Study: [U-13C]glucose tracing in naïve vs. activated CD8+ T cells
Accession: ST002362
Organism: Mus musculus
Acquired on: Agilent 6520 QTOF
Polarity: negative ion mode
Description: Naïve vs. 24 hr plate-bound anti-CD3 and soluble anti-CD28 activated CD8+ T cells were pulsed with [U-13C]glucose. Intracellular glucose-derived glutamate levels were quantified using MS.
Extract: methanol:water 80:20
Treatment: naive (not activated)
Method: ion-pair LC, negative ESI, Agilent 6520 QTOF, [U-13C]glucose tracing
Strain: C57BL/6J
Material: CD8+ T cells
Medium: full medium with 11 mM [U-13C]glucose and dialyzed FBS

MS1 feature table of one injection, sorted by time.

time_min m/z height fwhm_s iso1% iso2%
6.51 931.657 2.0e3 1 35 -
6.51 991.637 2.0e3 1 - -
6.51 1100.608 1.9e3 1 - -
6.51 871.680 1.7e3 1 - -
6.51 1122.586 1.7e3 2 - -
6.51 1051.616 1.5e3 1 - -
6.51 340.859 1.3e3 3 - -
6.51 900.678 1.3e3 1 - -
6.51 1062.607 1.2e3 1 - -
6.51 887.692 3.4e3 1 - -
6.51 827.713 3.4e3 1 - -
6.51 1007.651 3.3e3 1 - -
6.51 947.670 3.2e3 1 - -
6.51 467.838 3.1e3 1 - -
6.51 1078.620 3.0e3 1 19 -
6.51 898.682 2.9e3 1 - -
6.51 909.672 2.9e3 1 - -
6.51 238.912 2.8e3 3 - -
6.51 1067.629 2.7e3 1 - -
6.51 849.697 2.5e3 1 - -
6.51 1018.642 2.3e3 1 - -
6.51 969.654 2.0e3 1 - -
6.51 1029.635 1.7e3 1 - -
6.51 911.348 1.5e3 1 - -
6.51 1089.614 1.5e3 1 - -
6.51 896.694 1.4e3 1 - -
6.51 1198.580 1.4e3 1 - -
6.51 944.013 1.4e3 1 - -
6.51 983.995 1.4e3 1 - -
6.51 1149.587 1.3e3 1 - -
6.51 1138.598 1.3e3 1 - -
6.51 831.374 1.2e3 1 - -
6.51 864.036 1.1e3 1 - -
6.51 918.676 1.1e3 1 - -
6.52 1176.596 2.8e3 2 - -
6.52 1116.617 2.6e3 2 - -
6.52 1296.555 2.0e3 1 - -
6.52 929.355 1.8e3 2 - -
6.52 1127.607 1.7e3 2 - -
6.52 1049.312 1.6e3 2 - -
